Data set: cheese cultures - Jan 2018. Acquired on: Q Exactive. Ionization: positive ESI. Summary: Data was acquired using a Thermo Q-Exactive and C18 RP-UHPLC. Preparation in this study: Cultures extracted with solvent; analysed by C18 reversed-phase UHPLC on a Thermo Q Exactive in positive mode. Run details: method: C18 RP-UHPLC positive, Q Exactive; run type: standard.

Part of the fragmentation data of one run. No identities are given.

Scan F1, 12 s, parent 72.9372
MAIN PEAKS (10-100%) | 55.0547,55.9348,57.0578,72.9373
OTHER PEAKS (0-10%) | 53.0391,56.0581

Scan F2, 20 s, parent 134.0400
MAIN PEAKS (10-100%) | 84.9597,97.0075,111.0231,120.0235,134.0390
OTHER PEAKS (0-10%) | 56.9652,74.9310,74.9377,75.9356,78.9972,92.9001,92.9485,93.0126,93.9458,102.0128,102.9702,115.9639,116.9618,120.9802

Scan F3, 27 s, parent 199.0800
MAIN PEAKS (10-100%) | 74.0966,95.0215,100.0757,138.0273,176.9807,199.0799
OTHER PEAKS (0-10%) | 84.9597,88.9682,116.9618,117.9597,124.0480,125.0024,128.9505,134.9725,135.9450,139.0478,146.9614,153.9557,158.9603,174.9847,176.0133,194.9912

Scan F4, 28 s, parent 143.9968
MAIN PEAKS (10-100%) | 79.0180,84.9598,97.0076,102.9702,120.0235,122.0191
OTHER PEAKS (0-10%) | 56.9652,78.9972,88.0231,102.0129,120.9807,121.9661,130.9818

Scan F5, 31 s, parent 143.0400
MAIN PEAKS (10-100%) | 56.9652,70.0128,79.0180,84.9597,88.0231,97.0076,102.9702,120.0235
OTHER PEAKS (0-10%) | 72.9374,78.9971,97.0285,102.0129,113.9637,120.9807,143.0395

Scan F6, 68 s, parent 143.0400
MAIN PEAKS (10-100%) | 79.0180,84.9597,88.0231,97.0076,102.9702,120.0235
OTHER PEAKS (0-10%) | 56.9652,70.0128,72.9373,78.9972,90.9476,102.0129,113.9636,120.9807,143.0391

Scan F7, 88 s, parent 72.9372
MAIN PEAKS (10-100%) | 55.0547,57.0577,72.9373
OTHER PEAKS (0-10%) | 55.9348,56.0580,62.9900

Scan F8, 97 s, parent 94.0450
MAIN PEAKS (10-100%) | 71.0293,80.0344
OTHER PEAKS (0-10%) | 53.0390,56.9652,62.0242,72.0281

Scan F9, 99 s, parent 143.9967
MAIN PEAKS (10-100%) | 84.9597,97.0075,102.9702,120.0235,122.0191
OTHER PEAKS (0-10%) | 56.9652,78.9971,79.0180,88.0232,102.0130,120.9808,121.9660

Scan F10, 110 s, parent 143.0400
MAIN PEAKS (10-100%) | 79.0180,84.9597,88.0231,97.0075,102.9702,120.0235
OTHER PEAKS (0-10%) | 56.9652,70.0128,72.9373,78.9971,102.0129,113.9635,120.9807,125.9860,143.0395

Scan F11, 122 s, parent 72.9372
MAIN PEAKS (10-100%) | 55.0547,55.9349,57.0578,72.9373
OTHER PEAKS (0-10%) | 56.0499,56.0580,61.0108

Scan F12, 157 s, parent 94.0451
MAIN PEAKS (10-100%) | 71.0293,80.0345
OTHER PEAKS (0-10%) | 56.9653,62.0240,72.0281

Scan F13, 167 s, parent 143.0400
MAIN PEAKS (10-100%) | 79.0180,84.9598,88.0232,97.0076,102.9702,120.0235
OTHER PEAKS (0-10%) | 56.9652,70.0128,72.9374,78.9971,102.0129,113.9636,120.9807,125.9861,143.0393

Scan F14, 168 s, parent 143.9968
MAIN PEAKS (10-100%) | 79.0180,84.9597,97.0075,102.9701,120.0235,122.0191
OTHER PEAKS (0-10%) | 56.9652,78.9971,88.0231,102.0129,120.9807,121.9660

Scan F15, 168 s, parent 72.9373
MAIN PEAKS (10-100%) | 55.0547,55.9348,57.0577,72.9374
OTHER PEAKS (0-10%) | 53.0389,56.0580,61.0108,62.9900

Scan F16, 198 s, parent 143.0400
MAIN PEAKS (10-100%) | 70.0128,79.0180,84.9597,88.0231,97.0076,102.9702,120.0235
OTHER PEAKS (0-10%) | 56.9652,60.9580,78.9972,102.0129,120.9807,143.0397

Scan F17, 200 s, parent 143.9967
MAIN PEAKS (10-100%) | 79.0179,84.9597,88.0231,97.0075,102.9701,120.0234,122.0191
OTHER PEAKS (0-10%) | 56.9652,70.0127,78.9971,102.0128,104.0087,120.9807,121.9660

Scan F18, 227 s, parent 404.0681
MAIN PEAKS (10-100%) | 208.0389,226.0501,335.0479,353.0588,363.0430,371.0694,381.0539
OTHER PEAKS (0-10%) | 84.9598,180.0445,198.0552,317.0374,336.0504,354.0607,364.0466,372.0720,376.0757,394.0832

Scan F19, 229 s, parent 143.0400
MAIN PEAKS (10-100%) | 79.0180,84.9597,88.0231,97.0075,102.9702,120.0235
OTHER PEAKS (0-10%) | 56.9652,60.9580,70.0128,78.9971,102.0130,120.9807,143.0394

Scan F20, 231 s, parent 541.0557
MAIN PEAKS (10-100%) | 108.0443,156.0112,271.0312
OTHER PEAKS (0-10%) | 68.0498,116.0275,157.0146,272.0334

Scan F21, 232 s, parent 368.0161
MAIN PEAKS (10-100%) | 326.9882,344.9998,363.0116
OTHER PEAKS (0-10%) | 58.9954,272.0012,290.0118,308.9781,327.9867,346.0022,368.0175

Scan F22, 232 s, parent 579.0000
MAIN PEAKS (10-100%) | 301.0718,326.9897,345.0001,363.0109
OTHER PEAKS (0-10%) | 58.9955,135.0284,272.0013,541.8114

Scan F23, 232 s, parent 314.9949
MAIN PEAKS (10-100%) | 232.9283,273.0275,314.9951
OTHER PEAKS (0-10%) | 73.0209,108.0444,113.9868,116.0279,135.8621,156.0118,158.0064

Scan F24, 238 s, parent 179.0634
MAIN PEAKS (10-100%) | 56.9653,97.9913,116.0018,179.0637
OTHER PEAKS (0-10%) | 58.0655,72.9374,91.0542,113.9639,119.0490,131.9741,134.0125,155.9746,164.0403

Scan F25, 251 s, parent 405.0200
MAIN PEAKS (10-100%) | 340.9782,358.9886,376.9985
OTHER PEAKS (0-10%) | 322.9679,359.9908,382.0056

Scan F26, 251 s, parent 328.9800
MAIN PEAKS (10-100%) | 108.0443,132.0137,156.0112,287.0173,328.9842
OTHER PEAKS (0-10%) | 58.9563,109.0252,157.0146,158.0063,187.0354

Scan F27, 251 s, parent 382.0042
MAIN PEAKS (10-100%) | 340.9784,358.9884,376.9989
OTHER PEAKS (0-10%) | 359.9912,382.0040

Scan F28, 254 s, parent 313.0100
MAIN PEAKS (10-100%) | 93.0335,120.0443,130.0166,136.0393,148.0503,184.0062
OTHER PEAKS (0-10%) | 65.0389,68.0497,84.9598,108.0442,138.0549,185.0088,192.9107,220.9055,247.0376,248.9005,266.9104

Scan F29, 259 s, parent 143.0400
MAIN PEAKS (10-100%) | 70.0128,79.0180,84.9597,88.0231,97.0075,120.0235
OTHER PEAKS (0-10%) | 56.9652,60.9580,78.9972,102.0129,102.9701,120.9808,143.0396

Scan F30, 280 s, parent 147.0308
MAIN PEAKS (10-100%) | 97.0076,122.0191,123.9643,124.0149,142.0251,147.0317
OTHER PEAKS (0-10%) | 64.9275,64.9550,78.9970,83.0128,88.9525,102.9895,105.9540,120.0235,123.0226,128.9510,130.0080
